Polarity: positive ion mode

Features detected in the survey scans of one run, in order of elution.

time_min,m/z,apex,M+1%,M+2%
14.57,541.202,1.8e1,-,-
14.57,246.882,9.1e0,-,-
14.58,241.893,1.9e1,-,-
14.59,539.196,2.3e1,-,-
14.59,482.465,1.6e1,-,-
14.59,147.950,7.1e0,-,-
14.60,141.990,2.7e1,-,-
14.60,552.555,9.1e0,-,-
14.60,102.506,5.1e0,-,-
14.60,284.910,3.1e1,-,-
14.60,223.991,2.2e1,-,-
14.60,313.914,9.2e0,-,-
14.60,482.470,9.1e0,-,-
14.61,182.966,3.5e1,-,-
14.62,480.447,1.5e1,-,-
14.62,156.993,1.3e1,-,-
14.62,167.987,7.1e0,-,-
14.63,245.887,2.3e1,-,-
14.63,125.968,6.1e0,-,-
14.64,271.106,8.1e0,-,-
14.65,448.267,1.6e1,-,-
14.65,338.352,1.3e1,-,-
14.65,507.270,1.1e1,-,-
14.65,552.543,1.0e1,-,-
14.65,664.648,9.1e0,-,-
14.65,113.518,5.1e0,-,-
14.65,256.264,2.4e1,-,-
14.65,100.016,1.4e1,-,-
14.65,114.016,1.1e1,-,-
14.65,639.308,9.1e0,-,-
14.65,506.245,6.8e0,-,-
14.65,498.502,4.5e0,-,-
14.66,158.965,1.5e1,-,-
14.66,271.101,9.1e0,-,-
14.66,738.404,7.1e0,-,-
14.67,141.952,7.7e0,-,-
14.68,539.198,2.1e1,-,-
14.68,110.018,1.2e1,-,-
14.68,540.450,7.1e0,-,-
14.69,102.126,9.1e0,-,-
14.69,101.960,7.1e0,-,-
14.69,388.133,6.1e0,-,-
14.70,737.365,5.1e0,-,-
14.71,659.289,1.4e1,-,-
14.71,466.445,1.2e1,-,-
14.71,510.501,1.0e1,-,-
14.71,633.614,6.1e0,-,-
14.71,363.818,4.1e0,-,-
14.71,311.265,2.4e1,-,-
14.71,604.600,7.1e0,-,-
14.72,518.470,9.1e0,-,-
14.73,610.640,1.0e1,-,-
14.73,536.518,9.1e0,-,-
14.74,505.258,1.9e1,-,-
14.74,506.474,9.1e0,-,-
14.74,554.556,8.7e0,-,-
14.75,158.968,1.5e1,-,-
14.75,566.562,1.4e1,-,-
14.76,124.969,5.2e0,-,-
14.76,541.206,2.1e1,-,-
14.76,506.247,8.1e0,-,-
14.77,466.257,1.8e1,-,-
14.78,112.518,3.4e1,-,-
14.79,101.074,3.3e1,-,-
14.79,115.971,1.8e1,-,-
14.79,550.533,1.3e1,-,-
14.79,604.611,7.1e0,-,-
14.80,507.271,1.0e1,-,-
14.80,100.965,6.1e0,-,-
14.82,532.494,1.4e1,-,-
14.82,101.971,7.1e0,-,-
14.82,570.451,7.0e0,-,-
14.82,165.995,1.8e1,-,-
14.83,282.284,2.7e1,-,-
14.83,580.595,1.6e1,-,-
14.83,113.969,9.1e0,-,-
14.83,103.963,6.1e0,-,-
14.84,546.504,1.3e1,-,-
14.84,484.487,9.1e0,-,-
14.84,494.807,6.1e0,-,-
14.85,620.615,1.3e1,-,-
14.85,271.096,5.1e0,-,-
14.86,284.919,3.0e1,-,-
14.86,575.528,7.9e0,-,-
14.87,522.500,1.3e1,-,-
14.87,492.452,1.2e1,-,-
14.87,464.425,6.4e0,-,-
14.87,717.213,6.1e0,-,-
14.87,147.942,9.6e0,-,-
14.87,282.940,4.1e0,-,-
14.87,343.839,3.0e0,-,-
14.88,138.975,1.6e1,-,-
14.88,624.702,6.8e0,-,-
14.89,144.981,1.9e1,-,-
14.89,562.516,1.6e1,-,-
14.90,505.262,3.0e1,-,-
14.90,142.993,2.8e1,-,-
14.90,634.623,1.8e1,-,-
14.90,594.592,1.4e1,-,-
14.90,715.181,9.1e0,-,-
14.90,544.469,9.1e0,-,-
14.90,314.916,7.1e0,-,-
14.91,578.563,2.0e1,-,-
14.91,534.505,1.8e1,-,-
14.91,137.965,8.1e0,-,-
14.91,111.476,7.1e0,-,-
14.92,536.525,1.4e1,-,-
14.92,102.509,1.0e1,-,-
14.92,710.636,6.3e0,-,-
14.92,671.664,4.1e0,-,-
14.93,482.476,2.1e1,-,-
14.93,146.988,1.4e1,-,-
14.93,553.558,1.1e1,-,-
14.93,714.685,8.1e0,-,-
14.93,636.651,9.1e0,-,-
14.93,692.707,6.9e0,-,-
14.94,592.583,1.9e1,-,-
14.94,576.544,1.7e1,-,-
14.94,590.564,1.4e1,-,-
14.95,102.129,1.9e1,-,-
14.95,566.567,1.8e1,-,-
14.95,637.316,1.6e1,-,-
14.95,113.964,1.1e1,-,-
14.95,704.724,7.8e0,-,-
14.96,223.992,3.5e1,17,-
14.96,536.516,1.9e1,-,-
14.96,561.514,9.1e0,-,-
14.96,605.568,8.1e0,-,-
14.97,520.486,1.9e1,-,-
14.97,138.982,1.8e1,-,-
14.97,508.490,1.6e1,-,-
14.97,248.885,4.1e0,-,-
14.98,592.601,1.5e1,-,-
14.98,337.166,1.0e1,-,-
14.98,650.664,1.3e1,-,-
14.98,607.625,1.1e1,-,-
14.98,448.243,8.1e0,-,-
14.99,534.512,1.7e1,-,-
14.99,646.650,1.2e1,-,-
14.99,620.637,1.1e1,-,-
14.99,518.490,1.0e1,-,-
14.99,544.499,7.1e0,-,-
14.99,302.973,5.1e0,-,-
15.00,505.267,2.2e1,-,-
15.00,246.886,1.4e1,-,-
15.00,537.513,1.3e1,-,-
15.00,637.621,1.2e1,-,-
15.00,273.165,8.1e0,-,-
15.00,336.335,6.1e0,-,-
15.01,270.100,9.1e0,-,-
15.01,565.566,7.1e0,-,-
15.02,285.920,1.5e1,-,-
15.02,554.579,1.3e1,-,-
15.02,560.526,1.2e1,-,-
15.02,483.486,8.1e0,-,-
15.02,240.894,7.1e0,-,-
15.03,447.249,2.4e1,-,-
15.03,540.550,1.8e1,-,-
15.03,117.964,1.6e1,-,-
15.03,195.994,5.6e0,-,-
15.04,576.559,1.4e1,-,-
15.04,621.620,1.1e1,-,-
15.05,507.270,1.8e1,-,-
15.05,496.492,1.6e1,-,-
15.05,609.626,9.1e0,-,-
15.06,634.623,2.2e1,-,-
15.06,158.970,1.7e1,-,-
15.06,554.571,1.5e1,-,-
15.06,124.967,1.3e1,-,-
15.06,674.663,1.1e1,-,-
15.08,623.635,1.7e1,-,-
15.09,453.789,2.6e1,-,-
15.09,114.017,2.5e1,-,-
15.09,113.968,1.9e1,-,-
15.09,580.569,1.9e1,-,-
15.09,568.589,1.6e1,-,-
15.09,498.495,1.2e1,-,-
15.09,111.826,7.1e0,-,-
15.10,117.965,2.8e1,-,-
15.10,494.461,1.8e1,-,-
15.10,520.483,1.8e1,-,-
15.10,532.505,1.3e1,-,-
15.11,101.011,3.3e1,-,-
15.11,512.519,1.4e1,-,-
15.11,581.589,1.0e1,-,-
15.11,110.517,6.1e0,-,-
15.11,131.528,6.1e0,-,-
15.12,145.958,3.6e1,-,-
15.12,156.995,2.3e1,-,-
15.12,594.599,2.2e1,-,-
15.12,338.344,2.1e1,-,-
15.12,628.592,1.2e1,-,-
15.12,183.970,1.1e1,-,-
15.12,659.637,1.1e1,-,-
15.13,100.959,2.1e1,-,-
15.13,608.621,1.7e1,-,-
15.13,484.502,1.5e1,-,-
15.13,586.529,1.1e1,-,-
15.13,541.553,7.1e0,-,-
15.14,494.808,2.2e1,-,-
